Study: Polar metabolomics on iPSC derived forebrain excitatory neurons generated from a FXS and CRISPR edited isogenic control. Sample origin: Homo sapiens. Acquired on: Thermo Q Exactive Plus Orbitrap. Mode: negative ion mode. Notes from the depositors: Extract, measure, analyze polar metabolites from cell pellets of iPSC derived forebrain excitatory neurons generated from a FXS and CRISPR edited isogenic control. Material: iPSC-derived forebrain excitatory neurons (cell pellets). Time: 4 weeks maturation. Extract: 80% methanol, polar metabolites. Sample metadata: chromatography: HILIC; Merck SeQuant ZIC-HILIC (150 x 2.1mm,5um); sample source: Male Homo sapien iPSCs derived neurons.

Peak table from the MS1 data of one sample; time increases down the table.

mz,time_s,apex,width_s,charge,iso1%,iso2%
180.041,280,5.4e4,33,-,-,-
125.071,280,5.2e4,16,-,-,-
216.052,280,4.5e4,12,-,-,-
167.045,280,4.1e4,10,-,-,-
233.068,280,3.9e4,6,-,-,-
293.127,280,3.7e4,4,-,-,-
85.003,280,3.6e4,7,-,-,-
318.029,280,3.6e4,20,-,-,-
182.056,280,3.6e4,10,-,-,-
211.082,280,3.6e4,6,-,-,-
262.067,282,8.4e4,20,-,-,-
178.073,282,5.9e4,16,-,-,-
73.016,282,5.5e4,17,-,-,-
126.055,282,4.1e4,36,-,-,-
99.055,282,3.9e4,9,-,-,-
176.093,282,3.8e4,6,-,-,-
80.010,282,3.7e4,7,-,-,-
76.987,283,4.5e4,13,-,-,-
185.154,283,4.0e4,14,-,-,-
84.950,285,1.4e5,16,-,-,-
210.088,285,8.7e4,25,-,-,-
137.939,285,4.9e4,6,-,-,-
251.079,285,3.7e4,16,-,-,-
164.890,285,3.3e4,6,-,-,-
211.097,286,6.1e4,77,-,-,-
218.114,286,4.3e4,7,-,-,-
110.071,286,3.3e4,9,-,-,-
117.020,287,1.9e5,6,-,-,-
151.070,287,5.5e4,9,-,-,-
280.096,287,5.1e4,12,-,-,-
152.082,287,4.4e4,10,-,-,-
112.050,289,1.8e5,20,-,-,-
130.050,289,1.3e5,23,-,-,-
193.072,289,1.2e5,103,-,-,-
187.073,289,1.0e5,40,-,-,-
219.088,289,1.0e5,58,-,-,-
195.067,289,7.4e4,16,-,-,-
149.082,289,7.3e4,32,-,-,-
100.998,289,7.0e4,32,-,-,-
135.038,289,6.9e4,65,-,-,-
178.073,289,6.3e4,20,-,-,-
126.019,289,5.9e4,72,-,-,-
141.020,289,5.8e4,17,-,-,-
221.104,289,5.6e4,6,-,-,-
217.084,289,5.5e4,12,-,-,-
192.088,289,5.2e4,27,-,-,-
92.013,289,5.2e4,9,-,-,-
186.067,289,4.9e4,25,-,-,-
211.062,289,4.6e4,13,-,-,-
186.041,289,4.5e4,9,-,-,-
144.066,289,4.5e4,7,-,-,-
171.030,289,4.3e4,22,-,-,-
188.046,289,4.2e4,16,-,-,-
221.068,289,4.0e4,7,-,-,-
194.056,289,3.8e4,12,-,-,-
112.003,289,3.6e4,7,-,-,-
190.036,289,3.4e4,14,-,-,-
73.028,290,1.0e5,336,-,-,-
168.049,292,6.8e4,166,-,-,-
107.060,292,5.1e4,7,-,-,-
405.165,292,3.8e4,12,-,-,-
468.129,292,3.5e4,7,-,-,-
181.050,293,1.8e5,14,-,-,-
166.017,293,9.9e4,23,-,-,-
122.024,293,7.2e4,197,-,-,-
182.012,293,6.8e4,27,-,-,-
211.097,293,6.1e4,33,-,-,-
174.055,293,5.6e4,13,-,-,-
283.131,293,4.2e4,13,-,-,-
174.086,293,3.7e4,12,-,-,-
235.073,295,9.0e4,19,-,-,-
146.045,295,8.5e4,20,-,-,-
220.084,295,6.5e4,14,-,-,-
190.081,295,6.3e4,13,-,-,-
167.107,295,5.2e4,94,-,-,-
153.066,295,5.1e4,24,-,-,-
148.070,295,4.9e4,10,-,-,-
145.059,295,4.7e4,9,-,-,-
199.098,295,4.4e4,23,-,-,-
133.991,295,4.2e4,7,-,-,-
120.032,295,3.6e4,6,-,-,-
247.083,295,3.4e4,4,-,-,-
416.098,296,1.1e5,27,-,-,-
164.057,296,9.0e4,12,-,-,-
95.979,296,5.6e4,35,-,-,-
314.101,296,5.5e4,7,-,-,-
216.052,296,4.7e4,13,-,-,-
113.023,296,4.4e4,23,-,-,-
129.996,296,4.2e4,9,-,-,-
250.053,296,3.3e4,19,-,-,-
190.050,297,6.4e4,13,-,-,-
353.115,297,5.1e4,17,-,-,-
80.010,297,3.6e4,10,-,-,-
385.071,298,3.6e4,14,-,-,-
578.187,298,3.6e4,16,1,27,-
243.062,299,9.0e4,14,-,-,-
182.963,299,8.9e4,179,-,-,-
408.142,299,8.6e4,11,1,16,-
72.008,299,6.8e4,24,-,-,-
356.159,299,4.5e4,24,-,-,-
100.932,299,4.4e4,9,-,-,-
282.052,299,4.2e4,11,-,-,-
284.031,299,3.9e4,17,-,-,-
170.081,299,3.7e4,16,-,-,-
339.060,299,3.7e4,10,-,-,-
279.039,299,3.6e4,11,-,-,-
180.066,300,2.7e5,13,-,-,-
170.996,300,2.5e5,32,-,-,-
165.068,300,1.1e5,14,-,-,-
391.126,300,9.8e4,16,-,-,-
538.194,300,8.4e4,10,1,29,-
132.867,300,7.4e4,26,-,-,-
156.066,300,4.6e4,13,-,-,-
306.058,300,4.5e4,13,-,-,-
118.065,300,3.9e4,11,-,-,-
375.160,301,8.9e4,17,-,-,-
164.064,302,2.2e5,14,-,-,-
117.020,302,1.4e5,10,-,-,-
166.074,302,1.1e5,14,-,-,-
165.018,302,6.8e4,49,-,-,-
146.060,302,6.5e4,16,-,-,-
139.006,302,6.2e4,27,-,-,-
265.148,302,5.7e4,24,-,-,-
151.039,302,5.4e4,46,-,-,-
236.105,302,5.3e4,26,-,-,-
217.084,302,4.8e4,13,-,-,-
123.901,302,4.8e4,10,-,-,-
267.066,302,4.7e4,19,-,-,-
168.077,302,4.7e4,16,-,-,-
133.991,302,4.1e4,20,-,-,-
186.041,302,4.1e4,9,-,-,-
457.098,302,3.8e4,20,1,22,-
96.044,302,3.4e4,7,-,-,-
222.030,302,3.8e4,14,-,-,-
204.064,303,2.2e5,20,-,-,-
338.037,303,1.8e5,20,1,14,-
162.055,303,8.8e4,22,-,-,-
163.112,303,6.4e4,53,-,-,-
137.071,303,5.0e4,29,-,-,-
188.082,303,4.4e4,10,-,-,-
185.154,303,4.3e4,23,-,-,-
125.071,303,4.2e4,14,-,-,-
131.060,303,4.2e4,9,-,-,-
457.271,303,4.2e4,19,-,-,-
192.088,303,4.0e4,6,-,-,-
148.070,303,3.6e4,10,-,-,-
190.081,303,3.6e4,7,-,-,-
281.151,305,4.9e4,53,-,-,-
127.075,305,4.1e4,14,-,-,-
164.091,305,3.4e4,6,-,-,-
178.050,306,3.3e4,7,-,-,-
192.066,307,1.5e5,23,-,-,-
236.124,307,3.3e4,30,-,-,-
310.029,309,5.4e4,16,-,-,-
216.052,309,4.1e4,10,-,-,-
163.039,309,3.7e4,7,-,-,-
206.082,309,3.4e4,6,-,-,-
116.034,310,1.1e5,20,-,-,-
137.939,310,4.4e4,9,-,-,-
126.055,310,3.3e4,7,-,-,-
328.046,312,2.3e5,17,-,-,-
194.905,312,7.7e4,30,-,-,-
157.086,312,5.2e4,45,-,-,-
117.020,313,1.7e5,7,-,-,-
164.082,313,1.5e5,73,-,-,-
118.004,313,8.1e4,39,-,-,-
123.030,313,6.9e4,13,-,-,-
97.003,313,6.7e4,27,-,-,-
135.038,313,6.3e4,23,-,-,-
123.066,313,6.2e4,15,-,-,-
226.084,313,5.9e4,25,-,-,-
199.037,313,5.8e4,16,-,-,-
208.062,313,5.6e4,12,-,-,-
141.020,313,5.5e4,9,-,-,-
197.057,313,5.4e4,9,-,-,-
189.089,313,5.3e4,26,-,-,-
141.029,313,5.3e4,22,-,-,-
168.041,313,5.1e4,16,-,-,-
92.013,313,4.9e4,6,-,-,-
164.057,313,4.8e4,14,-,-,-
100.998,313,4.8e4,7,-,-,-
126.030,313,4.8e4,13,-,-,-
206.068,313,4.8e4,10,-,-,-
153.066,313,4.6e4,9,-,-,-
201.041,313,4.6e4,12,-,-,-
100.003,313,4.6e4,7,-,-,-
72.992,313,4.3e4,6,-,-,-
192.077,313,4.3e4,20,-,-,-
245.079,313,4.3e4,4,-,-,-
152.082,313,4.3e4,9,-,-,-
220.101,313,4.3e4,13,-,-,-
154.025,313,4.1e4,13,-,-,-
221.068,313,3.7e4,7,-,-,-
136.998,313,3.4e4,7,-,-,-
93.027,313,3.4e4,6,-,-,-
172.957,315,2.0e5,23,-,-,-
189.041,315,6.6e4,33,-,-,-
91.039,315,4.8e4,12,-,-,-
124.059,315,3.5e4,7,-,-,-
149.071,315,3.4e4,14,-,-,-
